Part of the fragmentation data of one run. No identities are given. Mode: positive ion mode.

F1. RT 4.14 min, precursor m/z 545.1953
Peak m/z	rel_int %
179.0313	3
227.1045	2
341.0845	37
342.0873	6
543.3133	5
545.1992	100

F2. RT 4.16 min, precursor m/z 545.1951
Peak m/z	rel_int %
163.0392	2
179.0312	3
227.1047	4
341.0841	39
342.0885	5
362.1677	2
365.1217	4
543.3143	4
545.1989	100

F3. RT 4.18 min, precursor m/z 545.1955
Peak m/z	rel_int %
163.0389	1
179.0316	3
184.0732	1
185.0412	1
206.1264	1
227.1052	3
287.0928	1
341.0845	27
342.0876	4
362.1689	1
365.1213	16
366.1222	2
543.3145	2
545.1994	100

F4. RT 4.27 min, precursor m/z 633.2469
Peak m/z	rel_int %
107.0500	1
107.0841	1
107.9655	1
119.0850	1
122.0813	1
123.0425	1
135.0445	1
145.0495	1
163.0384	11
163.0748	2
164.0415	2
202.0602	1
203.0525	1
292.0929	1
295.0812	5
296.0845	3
297.0871	1
377.0824	2
416.1579	1
437.1079	1
441.1157	1
451.2654	1
457.1800	1
495.1089	3
496.1178	1
497.1264	4
498.1229	1
633.2512	100

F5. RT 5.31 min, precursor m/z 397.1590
Peak m/z	rel_int %
203.0675	100
204.0721	16
323.1604	5
367.1517	48
368.1547	12
397.1603	6

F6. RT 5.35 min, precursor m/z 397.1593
Peak m/z	rel_int %
203.0678	100
204.0716	9
367.1526	29
368.1552	11
397.1613	6

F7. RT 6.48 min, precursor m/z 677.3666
Peak m/z	rel_int %
135.0026	1
314.2761	1
331.2842	2
332.2882	1
515.3184	23
516.3226	9
542.3208	2
677.3708	100

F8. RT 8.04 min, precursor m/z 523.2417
Peak m/z	rel_int %
96.9213	1
107.9668	2
128.9529	3
129.9866	1
133.0852	1
135.0029	2
151.1472	1
158.9636	2
182.8935	1
184.8893	7
185.8920	1
216.9175	1
226.9533	1
234.8968	1
252.8773	3
257.1113	2
311.1226	1
317.9019	1
320.8644	2
323.1989	1
327.2014	3
334.7881	1
355.1535	3
377.2643	1
388.8502	2
520.3362	1
521.3094	2
523.2458	100

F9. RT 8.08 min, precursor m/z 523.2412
Peak m/z	rel_int %
96.9212	4
104.1075	3
107.9669	5
128.9525	8
135.0034	3
158.9634	6
182.8963	3
184.8885	21
185.8887	3
224.8803	3
252.8767	7
269.8655	2
320.8626	11
323.1989	6
327.1979	6
335.6768	2
340.9283	3
345.2053	2
355.1509	4
373.8564	2
385.1501	3
388.1123	3
388.8479	4
459.1676	4
521.2870	3
521.3092	3
521.3430	3
523.2453	100

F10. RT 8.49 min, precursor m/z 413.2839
Peak m/z	rel_int %
107.9673	2
121.0656	1
129.9875	2
135.0018	3
155.0118	1
158.9629	3
162.9060	3
184.8884	3
216.9234	4
218.9200	1
226.9500	3
235.9549	1
243.2108	1
261.2225	1
291.0435	1
295.1896	1
296.9024	1
301.1391	3
326.9087	1
327.0779	3
343.2216	1
353.2670	1
355.1495	1
369.1243	1
374.2339	1
396.4084	1
410.4696	1
413.2869	100

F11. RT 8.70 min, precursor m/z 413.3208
Peak m/z	rel_int %
98.9829	1
107.9651	3
119.0844	1
123.9401	1
128.9532	2
129.9872	1
132.9851	1
135.0015	1
145.1033	1
155.0104	1
158.9626	5
161.1316	1
163.1509	1
184.8882	1
185.8895	1
206.8934	2
216.9221	5
218.9187	2
226.9506	3
242.8476	1
252.8793	2
267.0969	2
273.0276	4
284.8132	1
343.2218	2
350.2558	1
357.1452	1
413.3231	100

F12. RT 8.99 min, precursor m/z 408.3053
Peak m/z	rel_int %
107.9668	14
132.9877	13
135.0025	61
136.0725	11
150.0885	18
158.9633	12
164.1053	20
166.0860	8
178.1199	17
184.8890	17
192.1357	10
203.0647	8
206.1507	14
216.9232	19
221.1764	13
222.1828	8
226.9531	9
236.1624	41
250.1773	100
251.1806	11
252.8750	14
266.1736	34
270.9769	10
339.1581	21
360.3206	8
405.1702	18
406.2942	10
406.3289	22

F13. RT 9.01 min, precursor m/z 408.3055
Peak m/z	rel_int %
107.9660	7
108.0415	8
122.0578	11
129.9874	6
132.9859	5
135.0028	53
136.0725	12
150.0893	12
153.0746	5
158.9638	9
164.1044	14
178.1198	20
179.1247	6
184.8888	21
192.1366	14
206.1527	12
216.9220	13
220.1667	6
221.1758	10
236.1619	40
250.1780	100
251.1806	10
266.1729	25
339.1577	30
360.3244	9
405.1736	13
406.2935	12
406.3297	28

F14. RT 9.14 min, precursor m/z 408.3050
Peak m/z	rel_int %
122.0582	6
129.9859	8
132.9874	11
135.0024	77
136.0726	14
150.0887	10
164.1032	14
165.0179	45
178.1202	24
180.0988	9
184.8889	29
192.1358	7
206.1516	9
216.9222	17
220.1666	13
221.1739	21
236.1609	43
250.1776	100
251.1826	15
252.8770	9
266.1739	12
270.9762	8
339.1579	38
360.3234	34
361.3275	8
373.2308	7
405.1731	20
406.3288	43

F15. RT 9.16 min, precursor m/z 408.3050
Peak m/z	rel_int %
122.0564	8
135.0021	71
136.0740	11
144.0630	10
150.0881	22
164.1041	14
165.0174	18
178.1201	17
183.0292	11
184.8883	21
192.1364	9
206.1135	7
206.1524	14
216.9222	28
220.1668	15
221.1762	9
236.1616	23
250.1771	100
251.1817	14
252.8760	8
266.1730	25
339.1573	32
340.1627	8
355.2269	10
360.3234	59
361.3265	17
405.1710	10
406.3295	67

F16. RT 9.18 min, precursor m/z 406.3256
Peak m/z	rel_int %
108.0419	3
132.9852	5
135.0027	14
136.0729	3
150.0893	3
158.9621	4
165.0172	3
184.8878	8
236.1629	7
250.1768	19
252.8754	3
266.1706	4
267.0972	4
339.1561	7
360.3238	63
361.3276	15
406.3286	100

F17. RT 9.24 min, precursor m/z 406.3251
Peak m/z	rel_int %
135.0019	10
184.8881	2
360.3232	58
361.3265	15
406.3283	100

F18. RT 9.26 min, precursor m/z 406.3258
Peak m/z	rel_int %
135.0018	14
184.8884	3
360.3235	61
361.3271	10
406.3286	100

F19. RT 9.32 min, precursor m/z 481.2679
Peak m/z	rel_int %
107.9668	4
128.9531	6
132.9871	7
135.0023	7
140.0680	10
158.9641	5
184.8885	7
216.9211	22
218.9177	9
226.9507	34
313.2714	4
364.8880	4
407.1977	8
408.2046	5
448.2726	100
449.2744	23
450.2773	11
477.1977	8
479.2758	6
479.4344	5
481.2715	22

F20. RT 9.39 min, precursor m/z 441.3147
Peak m/z	rel_int %
107.9660	8
135.0018	4
140.0627	1
149.0609	1
158.9633	14
184.8877	5
216.9226	4
226.9505	8
233.0671	2
233.8975	1
233.9139	1
235.9109	2
238.9069	4
243.9431	3
256.8943	1
260.8910	2
262.9075	2
271.1696	1
291.0395	2
304.8952	1
306.8965	1
324.9177	1
353.7982	1
357.1469	2
373.2311	3
439.1918	2
439.3179	2
441.3172	100

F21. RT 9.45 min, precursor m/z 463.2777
Peak m/z	rel_int %
107.9663	5
120.9863	4
129.9879	3
132.9878	2
135.0024	7
158.9635	12
184.8877	4
216.9230	2
226.9505	18
242.8477	1
242.9257	2
243.9410	4
256.9615	2
259.9121	2
262.8851	2
265.9632	2
268.1429	2
303.0490	2
306.8946	2
313.2736	3
335.1961	2
339.1567	2
363.1898	3
432.3011	4
459.1912	1
459.3093	1
460.2920	1
463.2809	100

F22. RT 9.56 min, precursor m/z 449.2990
Peak m/z	rel_int %
106.9495	20
107.9666	43
108.9482	6
128.9534	35
135.0029	7
144.0646	7
158.9630	55
174.9387	21
175.9539	9
184.8887	19
216.9232	5
226.9511	100
242.9251	39
243.9413	57
252.8767	6
264.9279	8
267.9694	7
310.8328	10
337.1759	24
338.1805	6
377.2102	11
383.1822	7
392.2310	65
393.2394	60
394.2427	16
446.2458	6
447.2876	54
449.3017	48

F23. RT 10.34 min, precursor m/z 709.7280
Peak m/z	rel_int %
96.9209	13
106.9502	11
107.9660	15
117.0902	6
135.0022	8
158.9640	75
162.9972	10
216.9218	16
226.9512	100
242.9245	21
243.9398	7
294.9399	8
352.8969	10
362.9265	23
409.2651	8
420.8840	15
430.9132	22
437.8749	11
438.2864	7
447.9051	9
496.3299	7
498.8989	6
583.8816	9
679.4601	8
702.8661	7
707.1675	18
708.1688	11
709.7346	84

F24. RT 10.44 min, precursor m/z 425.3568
Peak m/z	rel_int %
96.9207	1
135.0023	1
150.9321	1
150.9769	2
158.9636	7
162.9978	1
184.8897	1
216.9225	2
218.9194	17
226.9513	9
227.9545	2
242.8487	1
291.0454	2
355.1450	1
357.1484	1
370.2518	1
385.1803	1
422.3311	1
425.3600	100

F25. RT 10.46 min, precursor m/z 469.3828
Peak m/z	rel_int %
107.9661	3
128.9530	7
129.9874	12
132.9868	4
135.0029	5
136.0064	2
158.9636	4
184.8892	3
197.9744	3
200.8657	1
200.9523	4
216.9248	2
226.9515	10
262.8720	2
264.9290	4
265.9628	14
267.0961	6
268.8491	2
268.9618	1
335.0826	3
403.0695	3
413.2652	2
465.4163	1
466.2968	2
466.5312	2
466.8169	2
467.3675	2
469.3863	100

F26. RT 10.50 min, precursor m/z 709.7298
Peak m/z	rel_int %
106.9499	13
107.9660	16
117.0911	5
135.0025	9
158.9638	97
162.9977	10
174.9372	9
216.9230	17
226.9512	90
228.9558	5
242.9256	12
243.9417	6
352.8989	8
362.9261	17
369.8874	5
420.8852	11
430.9129	18
436.8580	9
437.8726	11
447.9027	8
467.3086	5
498.9016	5
525.3502	7
566.8889	5
612.4130	10
679.4562	8
706.4760	6
709.7349	100

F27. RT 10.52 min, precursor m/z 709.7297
Peak m/z	rel_int %
96.9216	4
106.9506	8
158.9635	41
162.9982	4
174.9384	4
216.9223	13
218.9193	5
226.9516	62
232.8961	4
233.1737	4
242.9264	8
243.9411	5
294.9389	4
352.8964	5
362.9267	11
378.9004	3
420.8863	8
430.9133	10
436.8586	5
437.8739	8
447.9034	7
498.8997	4
505.8604	5
525.8511	4
583.3903	4
583.8909	5
612.4131	5
709.7341	100

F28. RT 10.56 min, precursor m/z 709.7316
Peak m/z	rel_int %
96.9207	6
106.9500	12
107.9660	12
129.9872	6
135.0028	7
158.9637	66
162.9977	5
216.9222	9
226.9512	77
242.9260	8
243.9406	8
298.9714	7
352.8970	9
362.9262	19
368.8705	8
420.8842	6
430.9122	16
435.2860	6
436.8568	6
437.8749	11
447.9050	8
498.9006	6
505.8611	5
583.8952	7
612.4090	6
641.4319	6
706.1482	5
709.7342	100

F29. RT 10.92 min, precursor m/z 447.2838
Peak m/z	rel_int %
106.9500	6
107.9663	15
128.9535	6
158.9639	15
174.9382	5
175.0334	2
175.9546	3
226.9519	31
242.9256	20
243.9418	16
244.9266	1
264.9283	2
443.3331	4
444.3360	2
447.2873	100

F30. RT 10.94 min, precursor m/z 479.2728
Peak m/z	rel_int %
107.9676	8
118.9707	6
128.9525	4
129.9875	6
135.0026	28
149.0570	17
158.9635	27
207.1346	13
216.9230	18
218.9194	8
226.9525	28
254.9481	5
270.9776	20
271.9811	4
279.0222	6
295.1304	100
296.1371	53
313.1419	8
342.8711	4
345.2003	6
451.2830	11
452.2841	5
475.2779	6
479.2768	74

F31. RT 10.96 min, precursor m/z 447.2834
Peak m/z	rel_int %
106.9503	15
107.9663	23
128.9529	7
158.9642	27
174.9382	13
175.9542	4
226.9516	65
242.9263	39
243.9415	34
244.9249	4
264.9290	6
443.3350	6
444.3378	4
447.2874	100

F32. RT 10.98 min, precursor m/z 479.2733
Peak m/z	rel_int %
106.9503	8
107.9675	8
118.9710	9
135.0025	69
140.0696	7
149.0569	26
158.9637	62
174.9378	9
207.1352	15
211.0344	11
216.9227	49
218.9204	23
226.9521	67
242.9235	8
270.9782	48
271.9818	11
295.1313	69
296.1370	72
297.1401	17
309.1443	7
342.8707	8
342.9961	7
343.2213	7
345.2028	15
461.4284	13
475.2857	7
477.2796	21
479.2771	100

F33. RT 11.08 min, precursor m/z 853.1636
Peak m/z	rel_int %
106.9497	11
107.9663	13
158.9639	57
174.9378	9
175.9542	4
216.9233	4
226.9517	100
227.9547	5
242.9255	14
243.9422	12
294.9384	4
362.9262	17
378.9005	4
430.9128	21
446.8874	11
447.9045	19
498.9014	8
515.8904	9
566.8873	9
582.8624	9
583.8794	29
650.8505	4
651.8663	14
719.8550	9
787.8417	6
853.1700	97

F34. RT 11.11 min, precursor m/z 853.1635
Peak m/z	rel_int %
106.9502	5
107.9667	6
158.9638	38
174.9377	6
175.9539	3
226.9516	65
242.9250	8
243.9420	8
294.9376	3
362.9269	8
378.9003	3
379.9157	3
430.9140	10
446.8890	8
447.9045	11
498.9004	5
514.8767	3
515.8932	7
566.8901	5
582.8635	7
583.8786	11
651.8657	8
719.8527	6
853.1705	100

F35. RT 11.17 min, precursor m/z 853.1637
Peak m/z	rel_int %
106.9501	8
107.9660	2
158.9640	14
174.9386	6
226.9517	29
242.9256	13
243.9421	1
310.9134	1
362.9256	5
378.9001	3
430.9132	7
446.8877	11
447.9056	2
498.9020	2
514.8747	7
515.8891	1
566.8874	3
582.8636	12
583.8779	4
634.8748	2
650.8496	5
651.8664	1
702.8654	4
718.8390	4
719.8518	2
853.1699	100

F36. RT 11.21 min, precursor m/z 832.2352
Peak m/z	rel_int %
147.0654	17
149.0448	17
158.9643	64
216.9231	17
221.0848	13
226.9518	100
239.0957	13
266.9991	12
281.0512	22
285.0103	12
299.0624	24
341.0186	8
344.9762	9
352.8983	8
355.0703	57
356.0703	21
357.0684	10
362.9264	17
400.9856	8
420.8856	14
430.9142	25
488.8728	10
503.1075	10
556.8591	16
624.8477	12
634.8758	9
692.8365	9
832.2403	52

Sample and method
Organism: Aruncus dioicus
Acquired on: maXis
Method: Bruker maXis
Material: aerial parts (freeze-dried)
Extract: methanol
Data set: Aruncus dioicus aerial extract
